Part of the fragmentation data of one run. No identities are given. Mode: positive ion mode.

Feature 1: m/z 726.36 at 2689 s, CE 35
613.40 100
627.41 48
628.38 21
614.57 19
707.63 19
690.25 14
609.43 8
229.27 8
390.29 6
293.26 6
315.42 6
499.31 5
540.67 5
708.36 5
605.41 5
373.27 5
642.68 5
612.17 4
663.64 4
679.16 4
514.16 4
685.54 4

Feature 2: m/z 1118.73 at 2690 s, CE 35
1101.51 100
1091.71 72
799.65 63
668.35 53
517.25 40
930.26 30
1063.79 29
862.62 28
977.82 28
1023.92 24
1075.90 23
1119.07 23
1003.94 21
955.65 19
998.14 15
891.77 15
816.30 15
736.23 10
910.82 9

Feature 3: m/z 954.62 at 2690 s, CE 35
613.37 100
936.41 90
825.28 39
824.59 38
595.49 26
918.49 24
807.02 22
789.20 21
449.07 16
475.41 15
882.82 13
695.56 12
467.53 12
810.59 11
935.73 9
659.49 9
308.23 9
535.35 9
842.55 9
673.60 9
756.56 8
937.66 8

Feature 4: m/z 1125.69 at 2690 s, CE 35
1067.66 100
1066.70 75
1107.66 26
1106.62 17
1065.88 8
996.60 6
995.61 6
1039.58 4
1097.64 4

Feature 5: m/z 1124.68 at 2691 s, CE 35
1065.69 100
1066.63 93
1106.67 23
1105.68 22
994.58 8
995.62 8
1037.69 4
1038.75 4
1096.64 4

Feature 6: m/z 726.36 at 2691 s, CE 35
613.59 100
627.24 41
614.38 38
612.92 34
707.43 20
628.41 18
708.53 18
315.50 14
682.40 14
609.21 12
585.43 11
645.34 10
481.29 9
493.23 9
596.72 9
658.44 9
597.37 8
666.64 8
291.36 8
689.36 8
212.23 7
693.62 7

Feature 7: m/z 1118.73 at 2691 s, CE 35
1091.47 100
1036.08 67
890.81 60
654.04 58
962.85 52
1074.88 46
600.24 41
763.93 41
990.44 37
944.90 36
980.30 34
1008.79 32
914.33 31
875.82 30
1075.99 30
916.37 28
668.65 19
779.66 19
892.95 18
590.22 14
930.62 14
1061.67 13

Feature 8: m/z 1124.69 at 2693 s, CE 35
1065.67 100
1066.64 96
1106.68 24
1105.68 22
994.55 8
995.70 7
1038.59 5
1095.70 4
1096.68 4

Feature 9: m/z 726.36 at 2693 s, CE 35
613.46 100
707.45 48
627.49 48
609.42 37
612.80 21
614.25 21
726.16 15
632.36 15
461.15 14
257.08 14
559.34 13
378.29 13
409.26 13
597.47 13
275.37 13
608.68 13
628.29 13
285.07 13
692.56 12
626.75 12
708.39 12
571.60 11

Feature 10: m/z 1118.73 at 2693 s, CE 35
1090.00 100
1011.28 95
649.02 92
1091.43 88
443.51 85
673.45 67
1075.95 57
745.59 51
877.67 50
765.81 43
753.48 40
1008.90 30
794.23 26
738.39 25
586.50 24
777.59 22
948.50 20
905.38 17
1092.18 10

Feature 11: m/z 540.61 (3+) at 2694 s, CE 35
736.37 100
327.10 29
497.79 19
270.24 10
341.30 10
311.30 9
499.22 8
485.31 7
494.21 7
196.47 6
583.05 6
523.25 6
409.04 6
363.24 6
509.56 6
405.04 6
495.37 5
265.00 5
808.35 4
459.67 4

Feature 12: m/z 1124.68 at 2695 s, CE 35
1065.67 100
1066.62 81
1105.68 23
1106.64 22
994.64 6
995.69 6
1037.64 3
1095.64 3
1038.69 3

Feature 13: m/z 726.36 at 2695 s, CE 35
613.43 100
627.45 92
707.45 78
708.62 43
614.11 36
636.39 35
554.31 33
470.41 32
628.38 31
697.50 23
563.36 23
667.70 23
611.47 21
614.90 19
260.09 19
631.63 18
560.50 18
253.47 16
672.51 16
403.04 16
540.70 15
471.38 15

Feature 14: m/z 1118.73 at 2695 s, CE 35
819.57 100
798.66 81
1061.98 76
1101.09 59
857.98 44
937.66 39
795.32 38
1076.07 37
1008.73 36
849.52 33
912.60 32
602.75 32
990.64 27
642.89 27
962.74 26
906.59 25
586.45 23
1034.62 23
791.32 21
886.23 20
500.35 20
882.58 16

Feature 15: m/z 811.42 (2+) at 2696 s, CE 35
737.05 100
680.15 58
736.35 58
788.14 24
1165.58 19
1164.49 16
722.61 16
666.10 15
680.89 12
789.07 11
1222.56 11
793.84 7
793.11 7
727.70 7
723.53 7
1065.46 6
1221.52 6
1066.53 6
728.60 5
802.22 4
994.32 4
1166.60 4

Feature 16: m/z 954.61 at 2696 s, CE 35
936.32 100
613.57 33
807.09 23
825.36 20
517.41 10
789.43 9
879.42 9
842.24 9
937.83 8
539.56 7
505.24 7
532.32 6
683.02 6
489.50 6
585.03 5
904.67 5
652.56 5
609.02 4
566.55 4
596.21 4
836.21 4
335.58 4

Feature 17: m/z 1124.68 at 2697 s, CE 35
1065.70 100
1066.64 83
1105.67 22
1106.65 21
994.60 7
995.72 6
1095.63 4
1037.68 4
1038.74 3

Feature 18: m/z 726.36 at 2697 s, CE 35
613.45 100
627.57 70
707.32 33
609.33 31
625.99 12
371.40 11
628.58 11
614.26 10
585.48 9
353.46 8
331.66 7
396.72 6
597.65 6
596.48 6
487.67 6
708.40 5
400.43 5
693.55 5
242.48 5
608.44 4
539.40 4
656.56 4

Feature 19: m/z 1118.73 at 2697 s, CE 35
1075.72 100
1091.72 78
1008.60 76
722.40 75
694.21 65
667.35 62
621.42 56
836.93 43
906.73 38
877.76 33
822.11 32
1064.31 31
834.44 31
910.49 30
1090.60 30
602.01 29
736.60 29
1101.44 29
964.44 29
962.88 28
1089.50 27
1025.59 26

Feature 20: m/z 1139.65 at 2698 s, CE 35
1081.55 100
1121.60 42
1010.54 5

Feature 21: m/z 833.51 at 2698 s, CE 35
747.47 100
815.35 75
814.54 72
809.80 56
573.52 49
746.29 47
555.17 46
670.58 42
751.72 39
540.25 37
651.95 34
787.43 27
671.49 26
575.27 23
589.29 22
437.93 21
313.14 19
539.41 19
715.35 18
550.11 18
571.06 17
704.37 17

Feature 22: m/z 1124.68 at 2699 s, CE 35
1066.61 100
1065.64 55
1106.69 24
1105.79 14
995.60 7
994.62 4
1067.59 3

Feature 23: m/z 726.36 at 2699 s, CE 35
613.39 100
627.46 60
707.50 39
614.44 18
609.37 10
333.36 9
679.28 8
628.55 8
595.53 8
487.26 8
599.27 7
625.47 7
332.24 6
241.19 6
291.27 5
541.09 5
315.30 5
508.27 5
273.10 4
667.79 4
631.39 4
532.28 4

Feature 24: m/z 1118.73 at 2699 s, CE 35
1075.59 100
1091.78 85
1045.64 85
908.82 78
600.33 63
722.17 53
877.53 52
876.66 51
1089.85 47
989.81 41
429.25 39
1005.38 29
962.27 23
809.57 21
1060.50 20
734.63 17
1044.84 16
1101.83 16
727.16 15
1028.08 11

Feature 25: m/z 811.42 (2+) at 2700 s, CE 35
736.99 100
736.32 81
680.10 80
788.17 29
1164.51 24
666.15 21
722.65 21
680.96 17
1165.58 13
793.59 13
1065.43 13
1221.58 11
1222.58 9
1066.47 7
788.98 6
802.12 6
728.12 6
994.41 6
801.51 5
1166.60 5
792.80 4
723.57 4

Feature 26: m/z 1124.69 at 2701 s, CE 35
1065.68 100
1066.66 89
1105.64 24
1106.70 23
994.56 8
995.61 6
1096.73 4
1095.65 3
1038.71 3
1037.65 3

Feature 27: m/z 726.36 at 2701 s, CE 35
613.49 100
627.50 73
707.49 60
609.39 39
474.16 20
640.54 13
685.41 12
472.36 11
237.15 11
572.13 11
517.36 11
625.55 11
371.51 10
631.38 10
628.41 10
697.82 10
261.52 10
533.31 9
337.26 8
461.72 8
383.41 8
647.35 8

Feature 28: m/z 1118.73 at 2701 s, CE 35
1091.52 100
877.71 64
962.75 44
669.76 39
1060.76 33
1074.67 30
809.39 26
512.43 25
984.44 22
955.71 20
808.60 18
1092.12 17
1075.70 15
600.42 9
1090.82 9
1057.89 9
835.45 7
971.55 6
1019.70 4

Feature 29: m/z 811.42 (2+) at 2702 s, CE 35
736.63 100
680.12 48
737.48 20
1165.59 15
788.56 14
680.97 13
1164.56 13
723.14 11
787.90 10
793.67 9
666.54 8
665.86 6
1065.53 6
722.36 5
1066.47 5
1222.58 5
1221.54 5
1166.60 5
801.81 4
727.73 4
308.18 3

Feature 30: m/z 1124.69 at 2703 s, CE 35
1066.66 100
1065.68 76
1106.66 26
1105.70 18
995.65 8
1038.67 5
994.63 5
1096.77 3

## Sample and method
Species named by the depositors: Brassica oleracea var. capitata
Mass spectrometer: LTQ-FT (Thermo Fisher Scientific)
This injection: tissue: leaf; treatment: 0t compost; organism: Brassica oleracea var. capitata
Study: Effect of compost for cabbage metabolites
